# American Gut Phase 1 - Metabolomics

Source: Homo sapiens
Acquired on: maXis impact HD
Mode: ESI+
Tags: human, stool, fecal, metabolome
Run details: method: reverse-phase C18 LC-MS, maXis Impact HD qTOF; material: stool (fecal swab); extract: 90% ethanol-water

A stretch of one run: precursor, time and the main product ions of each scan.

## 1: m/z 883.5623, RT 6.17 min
MZ	Int.
883.561	100
227.199	9
882.035	5
881.530	5
228.202	5
879.611	4
133.085	2
880.614	2
879.552	1
683.384	1

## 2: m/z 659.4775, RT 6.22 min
MZ	Int.
227.199	100
228.203	15
659.477	14
641.448	8
133.084	7
89.059	7

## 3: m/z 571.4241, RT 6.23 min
MZ	Int.
227.199	100
553.394	19
228.203	16
571.424	12
133.085	5
554.396	5
89.059	4

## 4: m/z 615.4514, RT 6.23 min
MZ	Int.
227.200	100
228.203	15
597.422	11
615.451	11
133.085	5
89.059	5

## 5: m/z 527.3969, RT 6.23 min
MZ	Int.
227.199	100
228.203	15
509.368	13
133.084	5
527.399	4
89.058	4

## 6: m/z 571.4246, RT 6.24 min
MZ	Int.
227.200	100
228.203	16
553.395	14
571.424	9
133.085	5
89.059	4
554.398	4

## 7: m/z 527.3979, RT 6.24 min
MZ	Int.
227.199	100
228.203	14
509.368	14
133.085	5
89.058	4
527.397	4

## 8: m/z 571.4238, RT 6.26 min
MZ	Int.
227.200	100
228.203	15
553.395	13
571.424	9
554.398	5

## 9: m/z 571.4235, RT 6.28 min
MZ	Int.
227.200	100
228.203	16
553.394	14
571.425	9
89.059	5
554.399	5
133.085	4

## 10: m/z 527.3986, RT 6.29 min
MZ	Int.
227.199	100
228.203	16
509.368	15
527.398	5

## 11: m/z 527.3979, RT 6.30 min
MZ	Int.
227.199	100
228.203	16
509.368	14
527.398	5
510.372	4
133.085	4

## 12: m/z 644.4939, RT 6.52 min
MZ	Int.
644.496	100
133.085	77
641.343	70
89.058	45
227.200	34
85.099	34
569.332	32
287.172	29
221.138	28
121.100	25

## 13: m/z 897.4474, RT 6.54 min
MZ	Int.
897.451	100
895.466	19
837.429	18
893.585	13
657.361	10
894.584	9
777.401	7
717.386	6
718.386	5
838.417	5

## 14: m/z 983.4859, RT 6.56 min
MZ	Int.
983.488	100
981.506	54
923.468	23
863.444	18
981.638	17
683.376	14
803.422	9
980.578	9
503.322	9
980.488	9

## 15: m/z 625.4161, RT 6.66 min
MZ	Int.
622.029	100
623.032	26
227.200	14
540.006	8
393.969	6
477.987	5
331.952	4

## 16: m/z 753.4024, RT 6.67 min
MZ	Int.
753.402	100
750.476	34
749.465	26
751.429	25
693.382	23
751.476	22
325.276	15
513.321	15
633.359	15
573.344	10

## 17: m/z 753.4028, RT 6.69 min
MZ	Int.
753.406	100
750.478	36
749.463	33
751.428	32
751.482	17
693.385	17
513.320	13
633.356	12
573.341	12
133.084	12

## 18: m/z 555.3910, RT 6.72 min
MZ	Int.
227.199	100
228.201	15
555.395	12
255.230	9
553.334	6
553.294	5

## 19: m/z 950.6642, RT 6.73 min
MZ	Int.
255.230	100
950.667	31
256.233	23
133.085	10
89.057	7
299.254	5
283.259	4
177.108	4

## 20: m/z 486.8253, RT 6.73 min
MZ	Int.
255.229	100
485.272	50
256.232	12
133.084	11
89.059	10
413.251	9
177.111	7
478.312	6
259.079	5
257.236	5

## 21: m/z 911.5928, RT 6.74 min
MZ	Int.
911.595	100
255.233	14
907.637	10
256.232	7
908.646	5
909.451	5
283.261	2
908.747	2
908.572	2
133.087	2

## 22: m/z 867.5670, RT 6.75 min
MZ	Int.
867.566	100
255.230	9
863.615	6
864.619	5
256.235	5
89.058	1
133.084	1
639.354	1
846.586	1
865.623	1

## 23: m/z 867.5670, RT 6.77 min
MZ	Int.
867.567	100
255.231	9
863.616	6
256.234	5
864.619	4
133.084	1
865.618	1
89.058	1
257.238	1
639.356	1

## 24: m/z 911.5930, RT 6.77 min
MZ	Int.
911.593	100
255.231	9
256.234	8
907.644	7
908.643	3
283.267	2
909.449	2
909.487	1
133.088	1
909.649	1

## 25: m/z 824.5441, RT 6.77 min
MZ	Int.
824.544	100
255.231	3
256.234	3
820.592	3
595.331	2
821.586	1

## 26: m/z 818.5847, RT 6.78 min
MZ	Int.
255.231	100
818.586	71
256.235	16
133.085	6
89.059	5
801.561	5

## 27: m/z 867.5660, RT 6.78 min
MZ	Int.
867.567	100
255.231	11
256.235	6
863.617	6
864.613	2
133.084	1
89.059	1
257.236	1
639.351	1
865.618	1

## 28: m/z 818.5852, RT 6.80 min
MZ	Int.
255.231	100
818.585	73
256.234	15
133.084	6
89.058	5
801.556	5

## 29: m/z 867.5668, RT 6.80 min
MZ	Int.
867.568	100
255.231	13
256.234	7
863.613	5
864.623	3
89.059	2
133.084	1
257.234	1
863.547	1
639.359	1

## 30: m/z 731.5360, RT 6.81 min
MZ	Int.
255.231	100
731.536	28
256.234	16
713.504	10
133.085	6

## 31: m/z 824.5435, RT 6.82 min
MZ	Int.
824.544	100
255.231	5
256.235	4
820.595	2
595.327	2
257.239	2

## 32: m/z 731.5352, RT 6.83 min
MZ	Int.
255.231	100
731.536	27
256.234	17
713.506	10
133.084	6
89.059	6

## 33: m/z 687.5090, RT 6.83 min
MZ	Int.
255.231	100
256.234	18
687.509	15
669.478	7
89.059	6
133.085	5

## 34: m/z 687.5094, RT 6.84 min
MZ	Int.
255.231	100
687.509	28
256.234	18
669.479	14
133.085	6
89.059	5
670.484	5

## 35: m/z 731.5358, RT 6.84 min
MZ	Int.
255.231	100
256.234	18
731.534	15
133.084	6
713.504	6
89.059	5

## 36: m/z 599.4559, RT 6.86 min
MZ	Int.
255.231	100
256.234	16
581.425	11
599.454	8

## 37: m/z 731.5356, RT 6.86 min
MZ	Int.
255.231	100
256.234	16
731.537	16
133.085	7
713.504	6

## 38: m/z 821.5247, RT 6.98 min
MZ	Int.
821.526	100
171.136	11
172.140	7
817.565	5
818.575	4
173.142	2
819.578	2
818.502	2
89.056	1
338.291	1

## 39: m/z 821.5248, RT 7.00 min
MZ	Int.
821.524	100
171.137	15
817.566	6
819.512	4
133.084	4
172.140	3
818.595	3
817.496	2
199.150	2
457.326	2

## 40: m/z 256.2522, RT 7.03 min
MZ	Int.
88.073	100
107.083	44
177.156	42
221.192	40
116.106	34
227.051	34
117.088	29
237.228	29
214.258	24
115.977	22

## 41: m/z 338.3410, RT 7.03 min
MZ	Int.
338.345	100
336.299	58
202.137	51
97.094	47
95.085	44
97.063	38
142.121	38
135.117	37
336.197	34
96.086	33

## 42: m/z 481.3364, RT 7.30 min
MZ	Int.
283.261	100
479.335	37
89.058	31
133.083	25
284.262	17
177.109	13
285.270	8
239.235	7
206.120	5
146.093	5

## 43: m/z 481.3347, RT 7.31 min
MZ	Int.
283.262	100
284.267	26
479.334	24
133.087	21
89.058	21
177.113	17
221.136	6

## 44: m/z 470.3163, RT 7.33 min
MZ	Int.
283.263	100
284.266	22
239.236	16
89.058	15
470.318	10
210.115	8
468.364	8
188.106	7
133.086	6
135.116	4

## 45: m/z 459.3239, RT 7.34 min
MZ	Int.
283.262	100
457.351	27
133.085	26
89.058	16
284.268	14
131.067	5
177.110	5
285.264	5

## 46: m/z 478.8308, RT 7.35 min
MZ	Int.
283.262	100
133.085	16
89.059	13
284.268	9
177.115	8
221.139	5

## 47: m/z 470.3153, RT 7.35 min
MZ	Int.
283.261	100
284.266	20
95.084	8
470.311	8
210.112	6
89.060	5
239.241	5
166.090	5
221.231	4

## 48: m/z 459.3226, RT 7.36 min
MZ	Int.
283.262	100
133.084	24
284.266	17
89.059	16
177.107	13
239.236	5
457.348	4

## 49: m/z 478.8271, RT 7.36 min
MZ	Int.
283.262	100
255.230	35
89.058	27
133.084	19
284.268	16
206.114	10
177.109	10
239.235	9
221.139	6
199.169	5

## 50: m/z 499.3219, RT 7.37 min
MZ	Int.
499.324	100
283.263	24
261.258	4
497.336	3
171.139	2
492.328	2
95.083	2
87.044	2
285.272	2
123.119	2

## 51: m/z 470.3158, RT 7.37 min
MZ	Int.
283.261	100
284.266	17
133.087	13
89.059	13
470.312	10
239.236	9
81.067	6
210.112	6
109.100	5
340.219	5

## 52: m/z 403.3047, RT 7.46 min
MZ	Int.
283.263	100
120.080	21
284.263	21
166.087	12

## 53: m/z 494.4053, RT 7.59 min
MZ	Int.
283.263	100
284.265	21
477.379	12
494.405	4

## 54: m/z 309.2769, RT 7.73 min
MZ	Int.
309.281	100
79.053	8
228.229	8
152.860	8
227.222	7
288.069	5
163.144	4
293.251	4
151.039	4
254.164	4

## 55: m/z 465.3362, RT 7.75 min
MZ	Int.
405.299	100
81.072	49
346.289	36
166.092	34
83.084	29
345.269	28
298.067	25
147.115	23
239.163	23
283.056	23

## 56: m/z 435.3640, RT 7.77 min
MZ	Int.
98.984	100
151.079	11
415.355	8
391.360	6
310.280	6
283.269	6
123.111	5
315.318	5
372.336	5
89.058	5

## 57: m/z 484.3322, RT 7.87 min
MZ	Int.
311.292	100
482.400	54
312.293	14
144.075	11
171.136	9
482.346	8
481.384	8
194.117	8
166.087	7
206.120	7

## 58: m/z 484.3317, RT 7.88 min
MZ	Int.
311.293	100
312.299	59
482.399	31
133.083	26
177.109	16
227.201	14
267.271	13
89.058	12
109.100	12
95.084	9

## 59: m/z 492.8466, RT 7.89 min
MZ	Int.
311.294	100
312.299	16
133.084	16
297.277	16
89.058	14
177.117	9
102.066	5

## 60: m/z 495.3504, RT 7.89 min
MZ	Int.
311.294	100
312.296	29
133.084	26
89.058	20
177.112	16
221.135	6
